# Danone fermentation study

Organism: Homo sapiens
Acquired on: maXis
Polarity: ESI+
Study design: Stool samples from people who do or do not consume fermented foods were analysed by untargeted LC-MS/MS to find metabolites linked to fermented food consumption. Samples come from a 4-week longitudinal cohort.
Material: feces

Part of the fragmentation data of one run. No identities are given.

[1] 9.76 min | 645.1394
• {117.0908, 100.0}
• {389.2513, 93.6}
• {447.2910, 89.2}
• {563.3755, 88.2}
• {438.2890, 82.1}
• {267.1756, 78.3}
• {305.8702, 70.9}
• {186.1229, 69.7}
• {496.3288, 69.1}
• {215.1456, 66.6}

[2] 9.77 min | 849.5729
• {849.5712, 100.0}
• {847.5960, 32.4}
• {847.1006, 19.7}
• {175.1285, 7.8}
• {215.1643, 7.7}
• {847.2501, 7.4}
• {846.5805, 7.0}
• {826.5863, 6.5}
• {511.2873, 6.0}
• {827.0652, 5.3}

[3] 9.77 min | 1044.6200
• {960.6634, 100.0}
• {961.1642, 82.1}
• {961.6638, 51.7}
• {962.1729, 31.8}
• {962.6652, 6.8}
• {1040.1802, 5.0}
• {960.1518, 4.8}
• {959.6537, 4.5}
• {1040.6896, 4.4}
• {963.1807, 3.8}

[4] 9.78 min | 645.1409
• {447.2949, 100.0}
• {117.0911, 87.9}
• {621.4205, 83.0}
• {186.1253, 82.5}
• {267.1789, 82.0}
• {247.8312, 78.8}
• {273.1852, 73.1}
• {563.3765, 70.7}
• {389.2507, 68.7}
• {81.0313, 68.2}

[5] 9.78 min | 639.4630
• {389.2542, 100.0}
• {247.8323, 98.2}
• {409.2685, 90.7}
• {447.2965, 83.6}
• {117.0916, 81.3}
• {438.2867, 74.7}
• {99.0797, 71.9}
• {215.1475, 70.6}
• {81.0312, 68.5}
• {505.3314, 67.9}

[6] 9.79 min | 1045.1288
• {961.1701, 100.0}
• {960.6675, 95.7}
• {961.6676, 48.3}
• {962.1762, 31.0}
• {962.6733, 7.4}
• {960.1417, 6.9}
• {960.5805, 6.6}
• {963.1914, 5.8}
• {959.6451, 5.0}
• {961.4985, 3.0}

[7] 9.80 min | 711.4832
• {711.4844, 100.0}
• {365.1356, 88.0}
• {366.1412, 83.2}
• {709.8460, 25.9}
• {709.7404, 14.1}
• {505.3405, 13.2}
• {206.1437, 12.3}
• {708.4545, 11.9}
• {447.2922, 11.7}
• {87.0446, 9.8}

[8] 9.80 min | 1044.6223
• {961.1696, 100.0}
• {960.6698, 86.2}
• {961.6708, 48.4}
• {962.1747, 28.3}
• {959.6438, 13.7}
• {960.1411, 9.2}
• {962.6960, 7.0}
• {962.6630, 6.3}
• {963.1790, 4.5}

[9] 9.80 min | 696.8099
• {696.8094, 100.0}
• {87.0447, 16.7}
• {667.1206, 12.7}
• {413.2701, 11.5}
• {694.4507, 10.9}
• {273.1873, 10.6}
• {694.2709, 10.4}
• {337.1044, 9.2}
• {695.1525, 8.8}
• {694.9881, 8.7}

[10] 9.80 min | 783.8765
• {783.8749, 100.0}
• {782.2164, 30.4}
• {117.0916, 13.6}
• {87.0428, 9.6}
• {780.5564, 9.1}
• {781.5236, 8.3}
• {781.1949, 7.8}
• {781.9138, 7.4}
• {726.5048, 7.3}
• {525.3578, 7.2}

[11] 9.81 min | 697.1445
• {697.1416, 100.0}
• {695.4828, 18.8}
• {695.2364, 12.5}
• {87.0472, 11.1}
• {117.0909, 10.1}
• {648.4529, 8.3}
• {257.8328, 7.6}
• {99.0787, 7.5}
• {243.1596, 7.5}
• {331.2144, 7.4}

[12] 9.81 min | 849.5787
• {849.5780, 100.0}
• {847.5962, 25.5}
• {847.1071, 24.4}
• {157.1248, 15.7}
• {142.9384, 11.6}
• {847.0433, 10.7}
• {827.0802, 10.6}
• {845.6075, 10.1}
• {81.0321, 9.6}
• {846.9372, 8.5}

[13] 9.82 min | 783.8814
• {783.8754, 100.0}
• {781.8767, 20.1}
• {782.2252, 14.9}
• {87.0449, 14.0}
• {99.0794, 11.3}
• {467.3072, 9.4}
• {438.2845, 8.4}
• {781.5405, 7.7}
• {175.1339, 6.4}
• {781.2079, 6.0}

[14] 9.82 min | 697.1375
• {697.1412, 100.0}
• {695.4620, 13.3}
• {695.2228, 9.1}
• {365.1408, 8.7}
• {694.9783, 8.3}
• {99.0807, 8.0}
• {273.1918, 7.7}
• {695.1486, 7.3}
• {87.0437, 7.0}
• {244.1681, 6.5}

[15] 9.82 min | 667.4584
• {667.4570, 100.0}
• {648.1115, 39.4}
• {365.1372, 23.5}
• {325.2002, 16.4}
• {649.1135, 16.2}
• {648.4478, 16.0}
• {663.4756, 13.2}
• {648.7844, 12.2}
• {505.3277, 11.4}
• {337.1028, 10.5}

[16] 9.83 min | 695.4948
• {691.8038, 100.0}
• {692.1215, 68.9}
• {692.4589, 53.4}
• {648.1121, 46.1}
• {693.4570, 38.4}
• {117.0920, 37.9}
• {691.4697, 37.5}
• {87.0419, 30.1}
• {115.0731, 29.2}
• {338.9090, 27.4}

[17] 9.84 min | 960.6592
• {960.6667, 100.0}
• {958.1886, 16.8}
• {958.6902, 16.1}
• {957.6674, 4.9}
• {957.1680, 4.5}
• {621.4135, 2.1}
• {679.4645, 2.0}
• {505.3336, 1.7}
• {737.5012, 1.7}
• {563.3798, 1.6}

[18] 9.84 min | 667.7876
• {667.7914, 100.0}
• {365.1399, 18.3}
• {648.4383, 17.4}
• {665.8060, 17.2}
• {666.1948, 15.1}
• {267.1849, 14.2}
• {337.1051, 12.4}
• {648.0964, 12.3}
• {247.8308, 10.9}
• {175.1353, 10.7}

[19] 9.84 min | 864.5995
• {864.5958, 100.0}
• {860.9152, 23.2}
• {860.5798, 17.2}
• {862.6354, 15.4}
• {862.1196, 14.3}
• {861.5900, 13.1}
• {157.1184, 11.3}
• {861.2441, 11.3}
• {860.2670, 7.3}
• {87.0426, 6.2}

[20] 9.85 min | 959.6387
• {959.6416, 100.0}
• {957.6684, 31.5}
• {957.1657, 27.6}
• {87.0441, 12.3}
• {679.4606, 11.8}
• {737.5032, 10.5}
• {621.4213, 9.4}
• {795.5419, 8.7}
• {505.3400, 8.5}
• {853.5851, 8.0}

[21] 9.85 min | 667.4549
• {667.4551, 100.0}
• {648.7761, 13.3}
• {325.2010, 12.2}
• {244.1693, 11.2}
• {664.4615, 10.9}
• {99.0812, 10.4}
• {648.4421, 9.8}
• {117.0916, 9.2}
• {649.1130, 8.9}
• {305.8779, 8.2}

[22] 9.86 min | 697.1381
• {697.1417, 100.0}
• {695.4837, 12.8}
• {694.9698, 11.4}
• {244.1697, 8.6}
• {695.2273, 8.0}
• {175.1325, 6.7}
• {337.1019, 6.3}
• {695.1589, 6.0}
• {190.8998, 5.9}
• {325.2177, 5.9}

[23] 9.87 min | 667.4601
• {667.4562, 100.0}
• {665.8046, 9.3}
• {648.1077, 9.0}
• {665.4664, 9.0}
• {365.1374, 7.9}
• {117.0920, 7.0}
• {99.0815, 6.2}
• {186.1233, 5.5}
• {665.9556, 5.5}
• {244.1680, 4.7}

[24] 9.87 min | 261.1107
• {261.1128, 100.0}
• {140.0757, 5.3}
• {211.1312, 4.9}
• {84.0892, 4.4}
• {228.8806, 4.2}
• {230.8840, 3.9}
• {243.8879, 3.9}
• {230.8625, 3.5}
• {232.8812, 3.5}
• {126.9649, 3.4}

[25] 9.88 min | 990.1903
• {990.1889, 100.0}
• {988.6758, 26.6}
• {987.7114, 12.2}
• {987.2083, 11.9}
• {988.2043, 7.9}
• {447.2961, 4.7}
• {853.5849, 4.3}
• {737.5232, 3.9}
• {795.5372, 3.8}
• {902.6041, 3.5}

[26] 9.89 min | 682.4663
• {365.1362, 100.0}
• {337.1062, 49.3}
• {682.4684, 29.2}
• {366.1389, 19.1}
• {338.1092, 10.2}
• {680.4747, 4.2}
• {339.1172, 3.7}
• {679.4548, 3.4}

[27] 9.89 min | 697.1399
• {697.1414, 100.0}
• {695.2248, 14.5}
• {695.4664, 9.7}
• {694.9684, 8.2}
• {186.1279, 8.0}
• {695.1758, 6.5}
• {157.1191, 6.4}
• {99.0809, 6.0}
• {447.2928, 5.9}
• {667.4670, 5.9}

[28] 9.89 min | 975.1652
• {975.1693, 100.0}
• {972.1899, 25.8}
• {972.6909, 25.4}
• {973.6644, 19.4}
• {951.6748, 13.3}
• {273.1866, 12.1}
• {952.1618, 8.7}
• {117.0922, 8.1}
• {973.1823, 7.9}
• {973.2034, 7.9}

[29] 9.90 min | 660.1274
• {657.4395, 100.0}
• {657.7781, 88.8}
• {658.1080, 87.5}
• {658.4454, 27.1}
• {117.0914, 26.7}
• {621.4215, 20.2}
• {115.0764, 18.7}
• {447.2940, 17.3}
• {305.8708, 14.4}
• {244.1678, 13.6}

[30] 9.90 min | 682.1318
• {365.1357, 100.0}
• {337.1045, 56.2}
• {682.1329, 36.5}
• {366.1422, 28.0}
• {338.1079, 15.0}
• {367.1423, 4.5}
• {389.2640, 3.3}
• {680.4901, 3.0}

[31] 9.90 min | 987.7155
• {987.7173, 100.0}
• {986.2051, 32.8}
• {853.5831, 27.8}
• {621.4254, 26.5}
• {679.4645, 26.3}
• {337.1035, 25.0}
• {563.3719, 20.8}
• {970.6652, 18.4}
• {795.5541, 17.8}
• {796.5507, 17.6}

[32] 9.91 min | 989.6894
• {989.6891, 100.0}
• {987.7155, 14.2}
• {987.2158, 13.5}
• {679.4678, 3.5}
• {737.5089, 3.0}
• {986.7110, 2.9}
• {621.4261, 2.3}
• {979.2009, 2.3}
• {117.0904, 2.2}
• {447.2917, 2.2}

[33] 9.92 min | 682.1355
• {365.1367, 100.0}
• {337.1067, 62.0}
• {682.1312, 42.2}
• {366.1399, 25.2}
• {338.1100, 13.8}
• {680.4785, 4.4}
• {142.9388, 3.5}
• {367.1379, 3.1}

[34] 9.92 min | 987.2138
• {987.2126, 100.0}
• {679.4658, 29.6}
• {985.2411, 28.9}
• {737.5010, 25.2}
• {795.5439, 24.8}
• {911.6443, 24.8}
• {853.5917, 23.8}
• {337.1082, 18.9}
• {621.4231, 18.5}
• {983.1617, 18.2}

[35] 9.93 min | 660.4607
• {657.7748, 100.0}
• {657.4402, 97.3}
• {658.1109, 58.3}
• {117.0907, 47.9}
• {267.1788, 32.8}
• {658.4421, 32.2}
• {233.1761, 30.7}
• {81.0314, 22.7}
• {186.1241, 21.1}
• {621.4205, 21.1}

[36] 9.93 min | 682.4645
• {365.1364, 100.0}
• {682.4666, 45.2}
• {337.1056, 44.0}
• {366.1398, 33.6}
• {338.1065, 13.6}
• {367.1427, 5.2}
• {680.4730, 4.8}
• {365.0547, 3.5}
• {157.1221, 3.1}
• {663.4297, 3.0}

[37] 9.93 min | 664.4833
• {117.0902, 100.0}
• {389.2505, 83.9}
• {447.2896, 82.5}
• {175.1333, 73.8}
• {505.3347, 73.4}
• {621.4200, 61.8}
• {267.1766, 60.4}
• {409.2685, 56.2}
• {247.8299, 54.1}
• {305.8742, 53.1}

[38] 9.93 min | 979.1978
• {975.1660, 100.0}
• {975.6668, 75.4}
• {974.6663, 39.6}
• {976.1721, 30.7}
• {175.1308, 15.2}
• {117.0919, 14.7}
• {976.6688, 13.9}
• {87.0440, 10.4}
• {244.1695, 9.6}
• {233.1729, 9.5}

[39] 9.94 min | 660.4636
• {657.4406, 100.0}
• {657.7714, 95.4}
• {658.1110, 60.5}
• {117.0890, 52.3}
• {438.2884, 35.4}
• {389.2475, 35.1}
• {175.1331, 34.4}
• {467.3080, 34.2}
• {447.2954, 30.9}
• {81.0298, 29.9}

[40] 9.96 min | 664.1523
• {447.2906, 100.0}
• {505.3331, 92.4}
• {409.2659, 90.8}
• {117.0905, 81.3}
• {305.8740, 72.3}
• {389.2507, 68.4}
• {186.1235, 64.1}
• {438.2892, 58.8}
• {621.4148, 58.1}
• {267.1790, 56.1}

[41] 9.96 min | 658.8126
• {247.8307, 100.0}
• {447.2910, 96.5}
• {186.1257, 94.9}
• {117.0905, 88.0}
• {389.2565, 86.7}
• {438.2884, 85.1}
• {267.1765, 84.3}
• {467.3119, 75.2}
• {409.2717, 69.9}
• {175.1336, 69.4}

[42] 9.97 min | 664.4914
• {389.2538, 100.0}
• {621.4215, 98.6}
• {505.3369, 98.3}
• {563.3794, 84.6}
• {447.2935, 84.0}
• {117.0908, 81.3}
• {305.8741, 81.1}
• {186.1238, 80.8}
• {247.8322, 73.2}
• {267.1781, 70.8}

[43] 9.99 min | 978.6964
• {974.6674, 100.0}
• {975.1622, 87.3}
• {975.6669, 60.7}
• {175.1337, 48.8}
• {117.0898, 44.7}
• {795.5463, 35.4}
• {244.1675, 33.8}
• {737.5034, 33.3}
• {679.4587, 30.5}
• {976.1718, 29.2}

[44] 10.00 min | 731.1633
• {731.1655, 100.0}
• {727.9697, 30.6}
• {728.4854, 29.7}
• {729.5020, 23.4}
• {727.4771, 22.6}
• {729.1694, 16.6}
• {728.9929, 13.8}
• {87.0443, 10.8}
• {247.8302, 7.3}
• {727.3832, 7.0}

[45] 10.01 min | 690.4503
• {667.7908, 100.0}
• {667.4572, 73.3}
• {668.1243, 62.3}
• {668.4669, 31.8}
• {686.7938, 18.6}
• {687.8015, 16.5}
• {687.4642, 16.3}
• {687.1404, 11.7}
• {688.1445, 11.1}
• {190.8983, 10.2}

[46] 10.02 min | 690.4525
• {667.7903, 100.0}
• {668.1243, 84.6}
• {667.4609, 68.8}
• {668.4654, 25.1}
• {687.1393, 23.0}
• {687.4467, 17.4}
• {686.7979, 11.7}
• {668.7924, 11.0}
• {337.1031, 9.6}
• {686.4478, 9.0}

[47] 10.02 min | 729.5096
• {729.5086, 100.0}
• {727.4813, 97.2}
• {727.9742, 95.1}
• {685.4410, 74.2}
• {686.4429, 65.5}
• {725.8270, 48.8}
• {726.5110, 33.4}
• {389.2578, 30.7}
• {687.4537, 29.3}
• {175.1344, 26.1}

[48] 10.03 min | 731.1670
• {731.1710, 100.0}
• {729.5118, 19.8}
• {729.1755, 16.2}
• {728.5018, 16.1}
• {728.9956, 13.4}
• {727.9739, 13.2}
• {727.4714, 11.7}
• {186.1261, 5.7}
• {337.1100, 5.2}
• {728.8443, 5.1}

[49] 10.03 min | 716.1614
• {716.1579, 100.0}
• {714.5084, 26.2}
• {667.4567, 21.7}
• {667.7931, 14.8}
• {337.1045, 14.5}
• {81.0315, 13.4}
• {99.0827, 12.2}
• {713.8250, 11.6}
• {713.4913, 10.4}
• {668.4639, 9.6}

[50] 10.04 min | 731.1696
• {731.1677, 100.0}
• {729.5135, 24.8}
• {728.4927, 22.3}
• {727.9742, 16.0}
• {727.4833, 13.3}
• {728.9982, 12.2}
• {729.1813, 10.1}
• {667.7812, 6.6}
• {99.0805, 6.0}
• {337.1047, 5.8}

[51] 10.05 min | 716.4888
• {716.4907, 100.0}
• {668.1316, 15.3}
• {714.4983, 12.8}
• {714.8381, 11.0}
• {117.0883, 9.6}
• {337.1110, 9.6}
• {87.0435, 9.5}
• {563.3769, 9.4}
• {667.4649, 9.4}
• {714.6042, 8.8}

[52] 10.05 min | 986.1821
• {737.5042, 100.0}
• {795.5441, 82.3}
• {986.1868, 82.2}
• {853.5904, 74.3}
• {679.4633, 68.1}
• {505.3376, 64.7}
• {563.3799, 64.7}
• {911.6327, 58.8}
• {796.5574, 53.4}
• {965.6648, 53.4}

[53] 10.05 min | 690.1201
• {667.4563, 100.0}
• {668.1292, 97.1}
• {667.7938, 81.1}
• {687.1365, 69.9}
• {668.4690, 51.1}
• {686.8054, 48.5}
• {687.4752, 45.7}
• {686.4694, 35.9}
• {687.8091, 26.4}
• {688.4496, 11.3}

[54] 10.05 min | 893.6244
• {893.6245, 100.0}
• {891.6516, 32.3}
• {891.1531, 18.8}
• {667.8016, 9.6}
• {337.1033, 9.2}
• {553.3633, 9.1}
• {890.4724, 9.1}
• {157.1198, 8.7}
• {838.5767, 8.3}
• {889.9388, 7.6}

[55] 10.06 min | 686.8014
• {667.7891, 100.0}
• {686.8015, 97.9}
• {667.4554, 79.2}
• {668.1232, 53.5}
• {683.4727, 23.9}
• {683.1389, 19.3}
• {668.4619, 18.5}
• {684.4728, 17.2}
• {267.1765, 16.1}
• {117.0899, 11.8}

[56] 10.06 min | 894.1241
• {894.1255, 100.0}
• {891.1473, 14.1}
• {891.6667, 8.1}
• {892.1518, 7.9}
• {892.6219, 5.9}
• {337.1080, 5.3}
• {115.0776, 5.1}
• {101.0961, 5.1}
• {87.0456, 4.8}
• {338.1095, 4.4}

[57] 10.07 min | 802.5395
• {802.5435, 100.0}
• {800.8871, 65.0}
• {800.5491, 53.9}
• {87.0453, 30.3}
• {117.0909, 20.7}
• {799.2366, 17.1}
• {799.5595, 14.2}
• {81.0344, 13.2}
• {667.4623, 12.7}
• {800.0269, 10.4}

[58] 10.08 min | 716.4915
• {716.4904, 100.0}
• {667.4532, 13.0}
• {667.7964, 8.2}
• {714.5027, 8.0}
• {81.0309, 5.7}
• {99.0802, 5.1}
• {305.8758, 4.1}
• {714.8412, 4.1}
• {621.4167, 3.7}
• {131.0355, 3.2}

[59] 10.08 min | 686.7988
• {686.8018, 100.0}
• {667.7972, 47.5}
• {667.4598, 42.5}
• {668.1252, 40.7}
• {668.4532, 26.8}
• {683.4494, 16.7}
• {247.8325, 12.2}
• {175.1304, 8.7}
• {684.4752, 8.1}
• {329.1946, 7.4}

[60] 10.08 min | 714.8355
• {711.4799, 100.0}
• {711.1500, 93.1}
• {714.8356, 67.1}
• {711.8297, 63.5}
• {667.7838, 52.5}
• {712.1521, 37.2}
• {668.1352, 33.9}
• {711.5591, 28.1}
• {81.0316, 27.7}
• {511.3320, 27.7}
